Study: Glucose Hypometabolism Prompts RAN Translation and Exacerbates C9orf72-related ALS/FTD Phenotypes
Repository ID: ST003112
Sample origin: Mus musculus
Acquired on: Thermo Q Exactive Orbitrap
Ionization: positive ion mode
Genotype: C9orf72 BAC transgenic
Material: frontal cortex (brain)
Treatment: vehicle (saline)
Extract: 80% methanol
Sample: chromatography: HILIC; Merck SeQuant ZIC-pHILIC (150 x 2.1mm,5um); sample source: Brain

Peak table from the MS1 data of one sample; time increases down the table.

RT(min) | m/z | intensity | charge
10.00 | 200.022 | 6.7e4 | -
10.00 | 235.912 | 6.6e4 | -
10.00 | 128.953 | 6.6e4 | -
10.00 | 213.123 | 4.7e4 | -
10.00 | 126.091 | 4.5e4 | -
10.00 | 228.231 | 4.0e4 | -
10.00 | 207.079 | 2.0e4 | -
10.00 | 373.012 | 1.9e4 | -
10.02 | 194.117 | 2.2e5 | -
10.02 | 194.102 | 1.0e5 | -
10.02 | 140.010 | 8.5e4 | -
10.02 | 119.089 | 8.1e4 | -
10.02 | 172.169 | 7.4e4 | -
10.02 | 165.113 | 6.7e4 | -
10.02 | 279.117 | 6.5e4 | -
10.02 | 173.020 | 6.5e4 | -
10.02 | 89.059 | 6.3e4 | -
10.02 | 102.066 | 6.0e4 | -
10.02 | 155.081 | 5.9e4 | -
10.02 | 106.086 | 5.2e4 | -
10.02 | 222.004 | 5.1e4 | -
10.02 | 111.074 | 4.7e4 | -
10.02 | 164.143 | 4.4e4 | -
10.02 | 120.101 | 3.9e4 | -
10.02 | 378.149 | 2.2e4 | -
10.04 | 184.096 | 1.7e5 | -
10.04 | 207.123 | 1.5e5 | -
10.04 | 163.053 | 1.3e5 | -
10.04 | 172.152 | 9.2e4 | -
10.04 | 233.914 | 9.1e4 | -
10.04 | 108.080 | 6.4e4 | -
10.04 | 198.123 | 5.7e4 | -
10.04 | 144.065 | 5.3e4 | -
10.04 | 97.076 | 5.1e4 | -
10.04 | 446.185 | 4.9e4 | -
10.04 | 100.112 | 4.6e4 | -
10.04 | 122.060 | 4.4e4 | -
10.04 | 259.024 | 4.1e4 | -
10.04 | 207.158 | 4.0e4 | -
10.04 | 329.004 | 2.1e4 | -
10.06 | 245.106 | 3.1e5 | -
10.06 | 84.044 | 2.7e5 | -
10.06 | 268.103 | 9.3e4 | -
10.06 | 186.123 | 9.1e4 | -
10.06 | 199.180 | 8.8e4 | -
10.06 | 259.091 | 8.5e4 | -
10.06 | 225.053 | 7.5e4 | -
10.06 | 177.099 | 7.4e4 | -
10.06 | 308.090 | 6.5e4 | -
10.06 | 110.060 | 6.1e4 | -
10.06 | 114.055 | 5.0e4 | -
10.06 | 365.104 | 4.3e4 | -
10.06 | 400.242 | 2.4e4 | -
10.08 | 185.032 | 4.0e5 | -
10.08 | 74.096 | 3.9e5 | -
10.08 | 345.077 | 3.3e5 | 1
10.08 | 315.126 | 2.3e5 | -
10.08 | 169.985 | 2.0e5 | -
10.08 | 151.047 | 1.6e5 | -
10.08 | 316.054 | 1.5e5 | -
10.08 | 175.107 | 1.3e5 | -
10.08 | 278.124 | 1.2e5 | -
10.08 | 174.127 | 9.6e4 | -
10.08 | 278.145 | 8.1e4 | -
10.08 | 152.031 | 7.9e4 | -
10.08 | 302.145 | 6.5e4 | -
10.08 | 103.086 | 6.4e4 | -
10.08 | 84.080 | 6.0e4 | -
10.08 | 162.075 | 5.3e4 | -
10.08 | 229.066 | 2.4e4 | -
10.08 | 223.057 | 2.0e4 | -
10.10 | 367.148 | 2.6e5 | 1
10.10 | 190.118 | 2.0e5 | -
10.10 | 157.073 | 1.5e5 | -
10.10 | 565.154 | 9.6e4 | -
10.10 | 294.072 | 8.1e4 | -
10.10 | 173.091 | 6.9e4 | -
10.10 | 209.016 | 6.9e4 | -
10.10 | 279.100 | 5.5e4 | -
10.12 | 110.071 | 3.4e5 | -
10.12 | 349.116 | 2.7e5 | 1
10.12 | 207.018 | 1.9e5 | -
10.12 | 544.100 | 1.7e5 | -
10.12 | 794.127 | 9.4e4 | -
10.12 | 138.091 | 6.4e4 | -
10.14 | 358.163 | 2.1e5 | -
10.14 | 112.050 | 1.6e5 | -
10.14 | 194.084 | 1.3e5 | -
10.14 | 137.070 | 9.3e4 | -
10.14 | 173.080 | 7.7e4 | -
10.14 | 198.167 | 7.7e4 | -
10.14 | 94.052 | 7.4e4 | -
10.14 | 304.174 | 3.5e4 | -
10.16 | 122.096 | 2.2e5 | -
10.16 | 419.086 | 1.6e5 | -
10.16 | 185.164 | 1.3e5 | -
10.18 | 104.063 | 3.4e5 | -
10.18 | 112.039 | 9.6e4 | -
10.18 | 104.047 | 4.5e4 | -
10.20 | 126.013 | 3.2e5 | -
